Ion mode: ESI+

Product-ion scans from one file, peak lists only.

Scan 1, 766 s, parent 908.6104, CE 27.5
631.554; I=100 | 630.551; I=31 | 184.073; I=58 | 93.069; I=28

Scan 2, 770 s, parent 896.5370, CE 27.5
645.484; I=30 | 184.073; I=26 | 146.981; I=100 | 86.096; I=74 | 68.946; I=25

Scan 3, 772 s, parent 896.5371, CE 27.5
645.479; I=22 | 184.073; I=27 | 146.982; I=94 | 86.096; I=100

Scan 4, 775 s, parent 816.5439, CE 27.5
185.076; I=12 | 184.073; I=100 | 146.982; I=12 | 124.999; I=9 | 86.096; I=27

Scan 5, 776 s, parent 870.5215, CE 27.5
184.073; I=73 | 146.981; I=100 | 86.096; I=82

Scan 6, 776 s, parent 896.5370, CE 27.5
184.073; I=41 | 146.982; I=100 | 86.096; I=87 | 81.069; I=29

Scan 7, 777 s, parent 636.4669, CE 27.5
636.465; I=100 | 184.073; I=99

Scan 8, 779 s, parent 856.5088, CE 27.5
184.073; I=100 | 125.000; I=7 | 86.096; I=17 | 60.081; I=3

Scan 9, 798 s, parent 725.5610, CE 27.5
725.562; I=100 | 69.012; I=47

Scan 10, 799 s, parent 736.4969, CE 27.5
736.491; I=28 | 184.073; I=100 | 164.008; I=37 | 120.966; I=34

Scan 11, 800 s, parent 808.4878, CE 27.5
186.077; I=5 | 185.077; I=14 | 184.073; I=100 | 125.000; I=7 | 87.100; I=3 | 86.096; I=17 | 60.081; I=4

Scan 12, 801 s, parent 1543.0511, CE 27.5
829.549; I=2 | 780.549; I=23 | 779.537; I=73 | 778.533; I=73 | 770.476; I=2 | 721.464; I=4 | 720.463; I=44 | 719.460; I=52 | 645.479; I=3 | 624.502; I=6 | 623.502; I=7 | 597.474; I=3 | 596.471; I=38 | 595.468; I=50 | 573.486; I=3 | 313.271; I=3 | 185.076; I=3 | 184.073; I=100 | 146.981; I=27 | 124.999; I=8

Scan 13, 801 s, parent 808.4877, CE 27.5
186.078; I=4 | 185.077; I=14 | 184.073; I=100 | 125.000; I=7 | 87.099; I=2 | 86.096; I=17 | 60.081; I=4

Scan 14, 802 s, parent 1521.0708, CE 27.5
757.555; I=11 | 756.552; I=10 | 185.076; I=7 | 184.073; I=100 | 125.000; I=7

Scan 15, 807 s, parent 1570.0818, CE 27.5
807.570; I=4 | 806.567; I=16 | 184.073; I=100 | 125.000; I=7

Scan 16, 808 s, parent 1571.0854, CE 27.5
807.570; I=10 | 806.567; I=8 | 185.076; I=7 | 184.073; I=100 | 125.000; I=8

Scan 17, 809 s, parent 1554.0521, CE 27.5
650.520; I=20 | 649.517; I=100 | 624.505; I=16 | 623.501; I=89 | 354.278; I=2 | 339.289; I=3 | 313.273; I=3 | 184.073; I=4 | 145.101; I=3 | 143.085; I=2 | 133.101; I=2 | 131.085; I=5 | 129.070; I=2 | 121.101; I=3 | 119.085; I=3 | 117.070; I=4 | 109.101; I=3 | 107.085; I=2

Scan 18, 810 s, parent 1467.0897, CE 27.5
703.573; I=4 | 184.073; I=100 | 125.000; I=6

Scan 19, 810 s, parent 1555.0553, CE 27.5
651.524; I=10 | 650.520; I=100 | 649.517; I=98 | 625.509; I=7 | 624.505; I=87 | 623.502; I=96 | 354.278; I=3 | 339.288; I=3 | 313.273; I=4 | 184.073; I=10 | 159.117; I=3 | 145.101; I=4 | 143.085; I=3 | 135.117; I=3 | 133.101; I=3 | 131.085; I=7 | 129.070; I=4 | 121.101; I=4 | 119.085; I=5 | 117.070; I=6 | 109.101; I=5 | 107.085; I=3

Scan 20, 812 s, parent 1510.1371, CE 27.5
807.570; I=2 | 185.076; I=7 | 184.073; I=100 | 125.000; I=9

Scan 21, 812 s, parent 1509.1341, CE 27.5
806.567; I=3 | 184.073; I=100 | 125.000; I=9

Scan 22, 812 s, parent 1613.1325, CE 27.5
807.570; I=5 | 806.567; I=5 | 185.076; I=7 | 184.073; I=100 | 125.000; I=11

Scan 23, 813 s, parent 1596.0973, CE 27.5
807.570; I=3 | 806.567; I=16 | 184.073; I=100 | 125.000; I=7

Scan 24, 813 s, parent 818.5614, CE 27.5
807.570; I=6 | 806.564; I=4 | 771.480; I=3 | 770.479; I=12 | 769.475; I=10 | 649.518; I=6 | 647.491; I=4 | 646.487; I=16 | 645.483; I=18 | 196.073; I=9 | 185.077; I=8 | 184.073; I=100 | 146.981; I=5 | 125.000; I=7

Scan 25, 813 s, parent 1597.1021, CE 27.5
807.570; I=10 | 806.567; I=9 | 185.076; I=7 | 184.073; I=100 | 125.000; I=8

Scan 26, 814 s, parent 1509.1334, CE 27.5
806.567; I=3 | 184.073; I=100 | 125.000; I=9

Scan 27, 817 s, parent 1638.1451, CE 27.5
832.583; I=4 | 806.567; I=4 | 184.073; I=100 | 125.000; I=11

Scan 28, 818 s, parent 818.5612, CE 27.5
807.571; I=8 | 806.567; I=6 | 771.482; I=3 | 770.479; I=12 | 769.475; I=12 | 677.540; I=17 | 650.522; I=2 | 649.517; I=11 | 647.490; I=4 | 646.487; I=19 | 645.483; I=19 | 196.073; I=6 | 185.077; I=9 | 184.073; I=100 | 170.057; I=3 | 146.981; I=5 | 125.000; I=8

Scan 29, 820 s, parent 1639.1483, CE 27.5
833.586; I=2 | 832.582; I=2 | 807.571; I=3 | 806.567; I=2 | 185.076; I=6 | 184.073; I=100 | 125.000; I=12

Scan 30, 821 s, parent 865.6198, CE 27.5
185.077; I=3 | 184.073; I=100 | 125.000; I=6 | 102.127; I=4 | 86.096; I=15 | 60.081; I=3
